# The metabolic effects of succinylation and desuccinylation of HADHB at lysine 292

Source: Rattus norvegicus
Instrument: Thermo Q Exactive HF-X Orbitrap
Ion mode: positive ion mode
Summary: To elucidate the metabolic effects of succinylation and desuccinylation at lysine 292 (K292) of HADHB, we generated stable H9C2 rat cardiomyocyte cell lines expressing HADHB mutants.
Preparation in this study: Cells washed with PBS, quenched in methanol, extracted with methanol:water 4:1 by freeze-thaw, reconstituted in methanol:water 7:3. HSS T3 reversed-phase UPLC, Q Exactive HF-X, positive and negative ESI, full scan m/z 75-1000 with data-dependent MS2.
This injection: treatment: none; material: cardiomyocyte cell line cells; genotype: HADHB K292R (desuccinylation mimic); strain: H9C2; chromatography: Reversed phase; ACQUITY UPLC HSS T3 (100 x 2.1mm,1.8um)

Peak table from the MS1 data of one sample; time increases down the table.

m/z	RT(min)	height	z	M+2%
562.8008	4.16	2.4e6	-	-
300.1626	4.16	2.1e6	-	-
179.1068	4.16	1.7e6	-	-
89.0088	4.16	8.2e5	-	-
313.1617	4.17	3.7e6	-	-
835.1023	4.17	3.2e6	-	-
141.0912	4.17	2.1e6	-	-
562.5500	4.17	1.9e6	2	-
659.5903	4.17	1.7e6	-	-
410.1413	4.17	1.3e6	-	-
279.1212	4.17	1.0e6	-	-
264.0469	4.18	4.1e6	-	-
266.0480	4.18	2.7e6	-	-
110.0651	4.18	2.4e6	-	-
248.0758	4.18	1.8e6	-	-
274.1647	4.18	1.3e6	-	-
239.1272	4.18	8.3e5	-	-
146.0603	4.18	8.2e5	-	-
889.8992	4.19	4.4e6	2	-
488.1529	4.19	2.8e6	-	-
234.2067	4.19	2.5e6	-	-
352.2110	4.19	2.0e6	-	-
216.1956	4.19	1.8e6	-	-
172.0396	4.19	1.2e6	-	-
128.0756	4.19	1.0e6	-	-
198.1857	4.19	8.3e5	-	-
153.0770	4.19	7.9e5	-	-
238.0274	4.19	7.4e5	-	-
456.1276	4.21	5.9e6	1	-
166.0321	4.21	2.0e6	-	-
563.3019	4.21	1.1e6	-	-
180.1591	4.22	7.9e6	-	-
107.0708	4.22	4.9e6	-	-
89.0601	4.22	2.7e6	-	-
192.1024	4.22	2.4e6	-	-
83.0862	4.22	7.3e5	-	-
509.2973	4.23	9.3e5	-	-
201.0886	4.23	9.0e5	-	-
199.0946	4.24	1.6e6	-	-
177.1118	4.26	1.9e6	-	-
933.1091	4.26	1.6e6	-	-
290.1428	4.27	9.2e6	1	-
238.0896	4.27	8.6e6	-	-
304.1573	4.27	3.7e6	-	-
183.1382	4.27	1.3e6	-	-
313.0254	4.27	1.2e6	-	-
329.1564	4.27	9.4e5	-	-
278.9888	4.28	1.9e6	-	-
119.0492	4.28	1.4e6	-	-
793.0255	4.28	1.4e6	-	-
170.1175	4.28	8.7e5	-	-
104.0306	4.28	8.5e5	-	-
557.9867	4.29	1.7e6	3	-
225.0424	4.31	3.2e6	-	-
792.8219	4.31	1.8e6	-	-
305.2220	4.31	1.2e6	-	-
223.1310	4.31	1.1e6	-	-
136.9403	4.31	8.5e5	-	-
257.1360	4.32	1.8e6	-	-
163.1122	4.32	1.5e6	-	-
792.2246	4.32	1.3e6	-	-
182.0312	4.32	1.0e6	-	-
150.0911	4.33	3.2e6	-	-
246.1703	4.33	9.3e5	-	-
195.1006	4.33	7.4e5	-	-
115.9645	4.33	7.4e5	-	-
882.6602	4.34	1.4e6	-	-
637.3645	4.34	1.2e6	2	-
209.0381	4.36	1.8e6	-	-
755.8043	4.36	1.5e6	-	-
127.0756	4.36	1.1e6	-	-
262.1642	4.37	1.2e6	-	-
267.1203	4.37	9.5e5	-	-
253.1418	4.37	8.8e5	-	-
765.3864	4.37	8.1e5	-	-
216.1598	4.38	2.5e6	-	-
198.0169	4.38	8.7e5	-	-
337.1240	4.38	8.6e5	-	-
793.5428	4.39	2.6e6	-	-
448.2112	4.39	1.9e6	-	-
198.1483	4.39	1.8e6	-	-
136.0756	4.39	9.8e5	-	-
218.1211	4.41	4.4e6	-	-
881.4360	4.41	3.3e6	-	-
991.4840	4.41	2.1e6	-	-
177.1272	4.41	9.8e5	-	-
340.1577	4.42	1.2e6	-	-
229.1428	4.42	9.7e5	-	-
146.0190	4.42	9.4e5	-	-
589.3003	4.43	5.4e6	1	-
611.2808	4.43	2.3e6	-	-
166.1057	4.43	1.5e6	-	-
353.1864	4.43	1.2e6	-	-
314.1785	4.43	9.8e5	-	-
198.0046	4.44	4.5e6	-	-
991.7405	4.44	1.9e6	-	-
260.1637	4.44	1.8e6	-	-
358.1414	4.44	1.4e6	-	-
345.2214	4.44	1.3e6	-	-
486.2366	4.44	1.3e6	-	-
604.2151	4.46	1.7e6	-	-
83.0551	4.46	9.3e5	-	-
183.0785	4.47	5.2e6	-	-
190.1594	4.49	5.5e6	1	-
131.0857	4.49	2.4e6	-	-
163.0751	4.49	1.7e6	-	-
173.1329	4.51	7.2e6	1	-
835.2537	4.51	6.0e6	-	-
291.2360	4.51	2.4e6	-	-
169.0858	4.51	1.3e6	-	-
117.0704	4.51	1.3e6	-	-
793.6507	4.52	2.0e6	-	-
130.1227	4.52	1.2e6	-	-
526.2228	4.52	1.1e6	-	-
835.0984	4.53	5.4e6	-	-
99.0808	4.53	1.9e6	-	-
187.0647	4.53	1.8e6	-	-
144.1381	4.54	7.2e6	-	-
793.4971	4.54	3.6e6	-	-
239.1253	4.54	1.8e6	-	-
223.0639	4.54	8.4e5	-	-
157.0250	4.56	4.6e6	-	-
934.2184	4.56	2.6e6	-	-
165.0113	4.56	2.3e6	-	-
136.9403	4.56	9.2e5	-	-
881.3811	4.57	3.6e6	-	-
835.2024	4.57	3.5e6	-	-
991.7367	4.57	2.8e6	-	-
225.0421	4.57	1.5e6	-	-
251.1644	4.57	1.4e6	-	-
172.1697	4.57	1.2e6	-	-
146.0188	4.57	8.1e5	-	-
881.7772	4.58	6.4e6	-	-
171.1496	4.58	3.6e6	-	-
221.1153	4.58	1.1e6	-	-
182.0316	4.58	8.1e5	-	-
243.1568	4.59	1.4e6	-	-
233.1157	4.59	1.3e6	-	-
223.1318	4.59	7.2e5	-	-
95.0497	4.61	1.7e6	-	-
267.1227	4.61	9.6e5	-	-
156.1385	4.61	9.4e5	-	-
103.0588	4.61	8.9e5	-	-
367.2368	4.62	1.3e6	-	-
228.1587	4.62	1.0e6	-	-
516.1833	4.62	9.7e5	-	-
318.2997	4.62	8.3e5	-	-
722.8850	4.64	3.6e6	2	-
173.0856	4.64	2.0e6	-	-
209.1176	4.64	1.1e6	-	-
318.1738	4.66	2.5e6	-	-
98.0606	4.66	7.4e5	-	-
881.4922	4.67	3.4e6	-	-
80.0500	4.68	8.6e6	-	-
835.2570	4.68	3.2e6	-	-
755.8540	4.69	2.3e6	-	-
123.0407	4.71	1.7e6	-	-
253.1427	4.71	9.0e5	-	-
176.0702	4.72	7.3e6	1	-
114.0377	4.72	1.7e6	-	-
216.1598	4.72	1.2e6	-	-
357.0866	4.72	1.1e6	-	-
177.1270	4.73	2.4e6	-	-
291.2411	4.73	1.6e6	-	-
232.1006	4.73	1.1e6	-	-
281.1374	4.74	1.9e6	-	-
123.0495	4.74	8.6e5	-	-
186.1490	4.76	9.1e5	-	-
462.2271	4.77	7.9e5	-	-
221.1541	4.77	7.3e5	-	-
286.0926	4.78	1.6e6	-	-
215.1268	4.78	8.0e5	-	-
171.0763	4.78	7.4e5	-	-
881.3796	4.79	2.9e6	-	-
599.0786	4.79	9.9e5	-	-
620.9327	4.79	9.7e5	-	-
230.1751	4.81	7.5e6	-	-
212.1645	4.81	5.7e6	-	-
881.4918	4.81	1.5e6	-	-
184.1695	4.81	1.4e6	-	-
252.1565	4.81	1.1e6	-	-
310.1139	4.81	1.0e6	-	-
598.8270	4.83	1.7e6	-	-
261.1269	4.83	1.5e6	-	-
157.1224	4.83	9.4e5	-	-
269.1747	4.83	8.6e5	-	-
111.0441	4.83	7.9e5	-	-
419.3158	4.83	7.6e5	-	-
80.0500	4.84	9.1e6	1	-
95.0497	4.84	2.4e6	-	-
216.1598	4.84	7.8e5	-	-
213.1484	4.84	7.8e5	-	-
367.1318	4.86	6.2e6	1	-
244.1901	4.86	1.0e6	-	-
121.0234	4.86	8.0e5	-	-
297.1375	4.87	9.4e5	-	-
266.1337	4.87	9.3e5	-	-
113.0964	4.87	8.8e5	-	-
98.0606	4.87	7.6e5	-	-
934.4635	4.88	1.7e6	-	-
152.9948	4.88	9.4e5	-	-
200.1644	4.89	2.0e6	-	-
249.1473	4.89	1.1e6	-	-
191.1429	4.89	8.1e5	-	-
364.1210	4.89	8.0e5	-	-
209.1322	4.91	4.8e6	1	-
227.1645	4.91	1.1e6	-	-
183.1382	4.91	7.8e5	-	-
232.1370	4.92	5.6e6	1	-
257.2224	4.92	3.2e6	-	-
198.1855	4.92	3.0e6	-	-
181.1587	4.92	1.6e6	-	-
163.1481	4.92	1.0e6	-	-
268.9979	4.92	7.4e5	-	-
97.0402	4.92	7.3e5	-	-
202.2162	4.94	2.3e6	-	-
558.2491	4.94	1.8e6	-	-
223.0640	4.94	8.7e5	-	-
164.0667	4.94	8.6e5	-	-
290.2680	4.96	3.9e6	-	-
340.1580	4.96	2.9e6	-	-
881.4331	4.96	2.6e6	-	-
180.1023	4.96	1.6e6	-	-
560.2433	4.96	1.5e6	-	-
236.9568	4.96	1.3e6	-	-
705.5797	4.96	1.0e6	-	-
208.1553	4.96	1.0e6	-	-
881.4920	4.97	2.5e6	-	-
237.1845	4.97	2.3e6	-	-
332.1887	4.97	1.6e6	-	-
153.9931	4.97	1.0e6	-	-
253.1432	4.97	8.4e5	-	-
98.0141	4.97	7.9e5	-	-
211.1696	4.98	1.1e6	-	-
159.1169	4.99	6.0e6	-	-
262.2369	4.99	2.7e6	-	-
197.1535	4.99	1.9e6	-	-
117.0703	4.99	1.2e6	-	-
900.9553	5.01	4.5e6	-	-
181.1222	5.01	3.2e6	-	-
153.1276	5.01	2.6e6	-	-
252.1051	5.01	1.8e6	-	-
199.1327	5.01	1.5e6	-	-
241.1787	5.01	1.2e6	-	-
163.1120	5.01	9.8e5	-	-
197.1176	5.01	8.2e5	-	-
96.0449	5.01	8.1e5	-	-
221.1153	5.01	8.0e5	-	-
102.0666	5.01	7.7e5	-	-
900.7126	5.02	2.1e6	2	-
258.1705	5.02	1.7e6	-	-
171.1377	5.02	1.1e6	-	-
211.1332	5.03	1.7e6	-	-
156.1385	5.03	1.2e6	-	-
264.2317	5.03	8.3e5	-	-
241.1044	5.04	8.5e6	1	-
901.4672	5.04	3.9e6	-	-
207.1384	5.04	1.2e6	-	-
228.1593	5.04	1.0e6	-	-
244.2270	5.04	9.3e5	-	-
145.0649	5.06	3.6e6	-	-
163.0751	5.06	2.9e6	-	-
196.0171	5.06	2.1e6	-	-
219.1745	5.06	1.9e6	-	-
219.1225	5.06	1.7e6	-	-
193.1227	5.06	1.5e6	-	-
180.0446	5.06	1.3e6	-	-
152.9949	5.06	8.4e5	-	-
167.9932	5.07	2.5e6	-	-
359.2369	5.07	2.3e6	-	-
229.1441	5.07	1.7e6	-	-
318.1738	5.07	1.6e6	-	-
183.9885	5.07	1.1e6	-	-
300.2890	5.08	2.8e6	-	-
206.1359	5.08	1.3e6	-	-
98.0606	5.08	8.2e5	-	-
236.1489	5.09	3.1e6	-	-
257.0785	5.09	7.8e5	-	-
388.2253	5.11	5.8e6	1	-
119.0855	5.11	3.3e6	-	-
269.1569	5.11	2.7e6	-	-
492.2374	5.11	1.4e6	-	-
991.9883	5.11	1.3e6	-	-
83.0664	5.11	1.2e6	-	-
526.2552	5.12	2.9e6	-	-
636.2783	5.12	2.9e6	-	-
294.1877	5.12	9.1e5	-	-
901.0581	5.13	1.3e6	-	-
352.1225	5.13	8.0e5	-	-
221.1541	5.14	8.9e6	1	-
295.1109	5.14	1.3e6	-	-
99.5125	5.14	1.2e6	-	-
203.1430	5.14	9.8e5	-	-
295.1911	5.14	9.4e5	-	-
381.2537	5.14	9.3e5	-	-
115.9645	5.14	9.2e5	-	-
217.9794	5.14	8.8e5	-	-
337.1901	5.16	2.1e6	-	-
183.1013	5.16	1.1e6	-	-
127.1117	5.16	1.0e6	-	-
611.1827	5.16	1.0e6	-	-
179.1069	5.16	9.1e5	-	-
237.1485	5.17	2.6e6	-	-
255.1580	5.17	1.9e6	-	-
835.0471	5.17	1.8e6	-	-
277.1412	5.17	1.6e6	-	-
642.7610	5.17	1.1e6	-	-
241.1787	5.17	8.6e5	-	-
225.1482	5.17	8.5e5	-	-
182.0323	5.17	7.3e5	-	-
180.1747	5.18	9.4e6	-	-
163.1477	5.18	3.8e6	-	-
181.1586	5.18	3.1e6	-	-
245.1742	5.18	3.1e6	-	-
208.1695	5.18	2.6e6	-	-
209.1534	5.18	2.6e6	-	-
227.1653	5.18	2.0e6	-	-
191.1428	5.18	1.5e6	-	-
124.1121	5.18	1.5e6	-	-
563.7112	5.18	1.4e6	-	-
138.1279	5.18	1.3e6	-	-
341.1366	5.18	1.3e6	-	-
219.1379	5.18	1.3e6	-	-
510.1930	5.18	1.3e6	-	-
173.1326	5.18	1.2e6	-	-
111.0440	5.18	1.1e6	-	-
93.0703	5.18	9.3e5	-	-
121.0234	5.18	9.1e5	-	-
120.9664	5.18	8.5e5	-	-
110.0968	5.18	8.0e5	-	-
238.0271	5.18	7.5e5	-	-
123.0806	5.19	6.6e6	-	-
139.0176	5.19	6.3e6	-	-
188.1072	5.19	2.5e6	-	-
174.0919	5.19	1.5e6	-	-
123.0495	5.19	1.2e6	-	-
291.2524	5.19	1.0e6	-	-
724.5233	5.19	8.0e5	-	-
348.0699	5.19	7.4e5	-	-
295.0209	5.21	2.2e6	-	-
215.9827	5.21	1.2e6	-	-
118.0472	5.22	1.3e6	-	-
592.2200	5.22	1.1e6	-	-
136.0757	5.22	9.7e5	-	-
115.0949	5.22	7.5e5	-	-
213.1491	5.23	4.3e6	-	-
137.0961	5.23	2.6e6	-	-
260.1680	5.23	2.5e6	-	-
258.2063	5.23	1.4e6	-	-
253.1799	5.23	1.2e6	-	-
249.1477	5.23	8.8e5	-	-
136.1123	5.23	7.7e5	-	-
230.1750	5.24	5.3e6	-	-
216.1598	5.24	4.2e6	-	-
235.1309	5.24	3.1e6	-	-
479.1891	5.24	9.4e5	-	-
132.0658	5.24	8.0e5	-	-
170.1173	5.24	8.0e5	-	-
560.2456	5.26	6.0e6	1	-
79.9904	5.27	1.0e6	-	-
183.1382	5.27	8.8e5	-	-
165.1276	5.27	8.7e5	-	-
253.1623	5.27	8.5e5	-	-
340.1948	5.28	5.0e6	1	-
195.0650	5.28	2.9e6	-	-
219.1012	5.28	2.5e6	-	-
704.6450	5.28	7.4e5	-	-
232.1904	5.29	3.8e6	-	-
763.4747	5.29	1.3e6	-	-
184.1695	5.29	9.7e5	-	-
558.2279	5.31	3.7e6	-	-
796.4998	5.31	1.9e6	-	-
302.3054	5.31	1.5e6	-	-
346.2044	5.31	1.4e6	-	-
774.4835	5.31	1.1e6	-	-
277.1275	5.31	1.1e6	-	-
774.6080	5.31	1.1e6	-	-
155.1431	5.32	2.1e6	-	-
180.1020	5.32	1.7e6	-	-
802.4968	5.32	9.0e5	-	-
425.2787	5.33	3.9e6	1	-
137.1323	5.33	3.4e6	-	-
151.1481	5.33	1.5e6	-	-
233.6573	5.33	9.1e5	-	-
528.2374	5.34	7.3e6	1	-
169.1589	5.34	1.2e6	-	-
563.9124	5.34	1.1e6	-	-
292.1534	5.36	5.9e6	1	-
214.1798	5.36	4.7e6	-	-
147.0804	5.36	1.2e6	-	-
222.1122	5.36	8.0e5	-	-
241.1428	5.36	8.0e5	-	-
524.2085	5.37	6.0e6	1	-
348.3100	5.37	3.1e6	1	-
286.9582	5.37	1.7e6	-	-
840.7724	5.37	1.3e6	-	-
701.5529	5.37	1.0e6	-	-
851.5281	5.37	9.4e5	-	-
796.6234	5.37	8.7e5	-	-
143.1070	5.37	8.5e5	-	-
